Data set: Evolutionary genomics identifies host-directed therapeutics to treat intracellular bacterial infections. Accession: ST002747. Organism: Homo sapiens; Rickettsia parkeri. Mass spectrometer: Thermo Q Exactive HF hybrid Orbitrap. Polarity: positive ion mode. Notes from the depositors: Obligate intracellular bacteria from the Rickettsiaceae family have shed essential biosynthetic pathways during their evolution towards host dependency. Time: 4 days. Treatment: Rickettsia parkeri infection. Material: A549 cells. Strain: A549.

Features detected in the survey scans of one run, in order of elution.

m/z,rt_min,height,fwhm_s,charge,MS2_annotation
226.9512,0.42,2.2e7,2,-,
430.9134,0.42,1.1e7,2,-,
261.1306,0.43,1.0e7,2,1,
243.1829,0.45,2.9e7,2,2,
485.3584,0.45,2.5e7,2,1,
599.3901,0.48,2.0e7,3,1,
384.7719,0.49,3.0e7,3,2,
226.1800,0.52,1.9e7,2,1,C13H24NO2+
441.7878,0.52,1.1e7,2,2,
471.3064,0.53,2.1e7,2,1,
228.1958,0.58,1.2e7,3,1,C13H26NO2+
713.4220,0.62,1.0e7,2,1,
341.2798,0.77,1.0e8,3,1,C19H37N2O3+
428.3849,0.77,1.1e7,3,1,
494.3244,1.05,2.0e7,6,1,
522.3193,1.20,1.5e7,6,1,C25H49NO8P+
530.2877,1.32,2.9e7,3,1,C26H45NO8P+
300.2895,1.35,4.9e7,3,1,
282.2790,1.35,4.2e7,3,1,
496.3398,1.37,4.1e7,3,1,LPC 16:0; C24H50NO7P [M+H]+
496.3397,1.50,1.7e8,3,1,LPC 16:0; C24H50NO7P [M+H]+
532.3551,1.50,1.3e8,4,1,
504.3237,1.50,8.6e7,4,1,
574.4019,1.50,4.3e7,5,1,
588.4175,1.50,3.6e7,4,-,
487.2971,1.50,1.8e7,4,1,
531.3347,1.50,1.7e7,4,-,
560.3863,1.50,1.3e7,4,1,
509.2791,1.50,1.1e7,5,1,
518.3398,1.51,2.4e7,4,1,
522.3555,1.52,1.0e8,3,1,LPC 18:1; C26H52NO7P [M+H]+
589.4209,1.52,1.5e7,5,-,
302.3052,1.53,1.4e7,3,1,
524.3349,1.59,1.6e7,3,1,
529.3993,1.64,8.1e7,3,1,
400.3420,1.64,1.0e7,3,1,C23H46NO4+
522.3557,1.66,3.0e7,5,1,LPC 18:1; C26H52NO7P [M+H]+
480.3448,1.72,2.6e7,4,1,C24H51NO6P+
550.3504,1.75,3.5e7,4,1,C27H53NO8P+
482.3606,1.78,8.0e7,3,1,LPC O-16:0; C24H52NO6P [M+H]+
438.2979,1.78,3.1e7,3,1,
286.3103,1.81,2.0e7,4,1,
508.3764,1.93,1.3e7,4,1,
530.3479,2.00,1.8e7,3,1,C31H48NO6+
502.3164,2.00,1.3e7,3,1,
352.3209,2.12,1.1e7,4,1,C22H42NO2+
529.3573,2.18,1.7e7,4,1,
524.3711,2.31,6.2e7,3,1,LPC 18:0; C26H54NO7P [M+H]+
482.3241,2.37,2.0e7,4,1,
508.3765,2.60,1.3e7,4,1,
408.2931,2.62,3.2e7,3,1,C24H42NO2S+
510.3920,2.68,1.4e7,3,1,
466.3293,2.71,1.4e7,4,1,
431.3842,2.97,4.9e7,3,1,
408.3083,2.97,3.8e7,3,1,
228.1958,2.97,3.3e7,3,1,C13H26NO2+
473.4312,2.97,2.8e7,3,1,
487.4469,2.97,2.6e7,3,1,C28H59N2O4+
444.3795,2.97,1.4e7,3,1,
417.3685,2.97,1.1e7,2,1,
431.3841,3.09,3.9e7,3,1,
228.1958,3.09,3.1e7,3,1,C13H26NO2+
408.3082,3.09,2.8e7,3,1,
473.4312,3.09,2.3e7,3,1,
487.4468,3.09,2.3e7,3,1,
444.3794,3.09,1.4e7,3,1,
244.1906,3.09,1.2e7,3,1,C13H26NO3+
417.3685,3.09,1.2e7,3,1,
370.3679,3.39,1.3e7,3,1,C23H48NO2+
494.3606,3.39,1.2e7,3,1,
391.2841,3.52,1.6e8,2,1,
478.3891,3.52,5.5e7,3,1,
492.4047,3.52,5.2e7,3,1,C30H54NO4+
436.3420,3.52,3.2e7,3,1,
464.3735,3.52,1.1e7,3,1,
413.2660,3.53,9.0e7,3,1,
803.5431,3.53,2.1e7,2,1,
884.5435,3.73,2.9e7,3,1,
338.3415,3.79,5.9e7,2,1,
675.6762,3.79,3.8e7,3,1,
360.3234,3.79,1.3e7,2,1,
673.5282,3.81,1.5e7,3,1,SM 32:2;O2; C37H73N2O6P [M+H]+
398.3992,3.89,1.4e7,3,1,C25H52NO2+
676.4912,3.98,1.9e7,7,1,PC 28:1; C36H70NO8P [M+H]+
886.5593,3.99,1.0e7,3,1,
776.5798,4.05,2.7e7,3,1,
676.4912,4.08,1.3e7,4,1,PC 28:1; C36H70NO8P [M+H]+
702.5065,4.14,5.4e7,15,1,PC 30:2; C38H72NO8P [M+H]+
634.4803,4.18,3.3e7,4,1,C34H68NO7P [M+H]+
608.4647,4.18,1.6e7,3,1,LPC 24:0; C32H66NO7P [M+H]+
838.5587,4.19,5.5e7,4,1,
728.5221,4.20,1.0e8,12,1,PC 32:3; C40H74NO8P [M+H]+
1153.7195,4.21,1.0e7,4,1,
750.5640,4.23,1.6e7,4,1,
690.5063,4.23,1.1e7,6,1,PC 29:1; C37H72NO8P [M+H]+
675.5433,4.25,6.4e8,4,1,SM 32:1;O2; C37H75N2O6P [M+H]+
697.5251,4.26,1.8e7,4,1,
764.5435,4.26,1.1e7,7,-,C40H79NO10P+
804.6107,4.31,3.1e7,3,1,
776.5795,4.31,2.0e7,3,1,
678.5066,4.33,6.9e8,4,1,
778.5378,4.33,2.3e7,12,1,PC 36:6; C44H76NO8P [M+H]+
700.4893,4.33,1.4e7,4,1,C36H72NNaO8P+
1356.0057,4.34,3.1e7,3,1,
1379.0589,4.35,2.2e7,3,1,
701.5590,4.36,5.7e8,4,1,SM 34:2;O2; C39H77N2O6P [M+H]+
804.5534,4.39,4.5e7,8,1,PC 38:7; C46H78NO8P [M+H]+
716.5217,4.40,1.8e7,11,1,C39H75NO8P+
790.5594,4.40,1.4e7,6,1,
726.5042,4.41,1.5e7,5,1,C38H74NNaO8P+
1408.0364,4.42,9.0e7,4,1,
876.5592,4.44,3.5e7,4,1,
677.5592,4.46,4.0e7,3,1,SM 32:0;O2; C37H77N2O6P [M+H]+
852.5593,4.46,2.8e7,9,1,PI 34:2; C43H79O13P [M+NH4]+
754.5377,4.47,1.6e8,4,1,
742.5371,4.47,1.1e7,16,1,C41H77NO8P+
902.5749,4.49,7.8e7,5,1,PI 38:5; C47H81O13P [M+NH4]+
704.5223,4.50,1.6e9,9,1,
1434.0520,4.50,1.0e8,4,1,
625.5189,4.50,1.3e7,5,1,
840.5739,4.50,1.1e7,5,1,
885.5477,4.51,1.1e7,5,-,C47H81O13P [M+H]+
692.5220,4.53,1.5e7,4,1,PC 29:0; C37H74NO8P [M+H]+
734.4959,4.54,5.5e7,5,1,PS 32:1; C38H72NO10P [M+H]+
689.5591,4.55,2.7e8,3,1,
780.5534,4.55,1.4e8,4,1,PC 36:5; C44H78NO8P [M+H]+
830.5686,4.55,1.3e7,5,1,
301.7907,4.55,1.2e7,5,-,
1510.0841,4.56,1.4e7,10,-,
730.5379,4.57,2.2e9,9,1,
752.5193,4.57,1.1e7,10,1,
810.5283,4.57,1.0e7,13,-,PS 38:5; C44H76NO10P [M+H]+
1460.0676,4.58,1.7e8,4,1,
760.5119,4.60,4.2e7,11,1,PS 34:2; C40H74NO10P [M+H]+
692.5223,4.62,6.3e7,4,1,PC 29:0; C37H74NO8P [M+H]+
1486.0838,4.66,5.5e7,6,1,
703.5748,4.66,2.6e7,4,-,
1511.0874,4.66,1.4e7,10,-,
301.7954,4.66,1.2e7,4,-,
664.5274,4.67,3.0e7,4,1,PC O-28:0; C36H74NO7P [M+H]+
786.5275,4.68,1.2e7,13,1,PS 36:3; C42H76NO10P [M+H]+
738.5067,4.70,4.4e7,4,1,C41H73NO8P+
1448.0690,4.70,1.1e7,4,1,
1512.0984,4.73,2.2e7,12,1,
808.5741,4.73,1.9e7,6,1,
756.5536,4.74,8.5e8,12,1,PC 34:3; C42H78NO8P [M+H]+
688.4911,4.74,4.0e7,5,1,
768.5530,4.75,1.9e7,4,1,
688.5276,4.76,2.5e7,6,1,
339.2891,4.76,1.7e7,6,1,C21H39O3+
775.5485,4.76,1.1e7,6,1,
792.5747,4.77,3.6e7,6,1,
690.5430,4.77,8.4e7,9,1,PC O-30:1; C38H76NO7P [M+H]+
718.5378,4.80,2.6e8,4,1,
744.5536,4.80,1.5e8,5,1,C41H79NO8P+
740.5585,4.80,1.2e7,7,1,
636.4961,4.80,2.2e7,4,1,
714.5063,4.80,1.9e7,4,1,
1474.0839,4.80,1.4e7,4,1,
601.5193,4.82,1.3e7,5,1,
1421.1053,4.82,1.1e7,2,1,
878.5750,4.83,5.4e7,5,1,PI 36:3; C45H81O13P [M+NH4]+
1433.1044,4.83,1.3e7,4,1,
1406.1413,4.85,1.3e8,4,1,
703.5748,4.86,3.0e9,5,1,
1447.1192,4.86,1.0e7,5,1,
1485.1352,4.87,1.0e7,6,1,
704.6350,4.87,1.0e7,6,-,
1459.1200,4.87,2.9e7,6,1,
1509.1364,4.88,1.2e7,3,1,
1409.1030,4.90,4.1e7,2,1,
764.5219,4.90,1.9e7,5,1,
688.5277,4.90,1.1e7,3,-,PC O-30:2; C38H74NO7P [M+H]+
806.5691,4.90,1.6e8,4,1,PC 38:6; C46H80NO8P [M+H]+
905.5939,4.90,4.6e7,4,-,
764.5588,4.90,2.5e7,4,1,C44H78NO7P [M+H]+
1512.0986,4.90,2.2e7,3,1,
627.5347,4.90,1.6e7,4,1,
1462.0825,4.91,3.6e7,4,1,
887.5647,4.91,1.3e7,4,-,
854.5755,4.92,1.7e7,4,1,
836.5433,4.92,1.6e7,3,1,PS 40:6; C46H78NO10P [M+H]+
706.4800,4.92,1.4e7,4,-,
1412.0678,4.94,2.5e8,3,1,
1422.0879,4.94,1.4e7,4,1,
1488.0991,4.95,4.6e7,3,1,
714.5427,4.95,2.4e7,5,1,
1538.1159,4.95,1.7e7,3,1,
1450.0852,4.95,1.3e7,3,1,
706.5380,4.95,2.7e9,5,1,
716.5584,4.95,1.3e8,6,1,PC O-32:2; C40H78NO7P [M+H]+
1438.0833,4.95,9.7e7,3,1,
782.5691,4.96,4.1e8,4,1,
832.5846,4.96,1.7e8,3,1,PC 40:7; C48H82NO8P [M+H]+
770.5688,4.96,4.8e7,4,1,C43H81NO8P+
738.6463,4.96,4.0e7,5,1,
790.5732,4.96,2.7e7,3,1,PC O-38:7; C46H80NO7P [M+H]+
690.5433,4.97,9.6e7,3,1,PC O-30:1; C38H76NO7P [M+H]+
729.5905,4.97,7.8e7,2,1,SM 36:2;O2; C41H81N2O6P [M+H]+
808.5817,4.97,5.1e7,6,1,
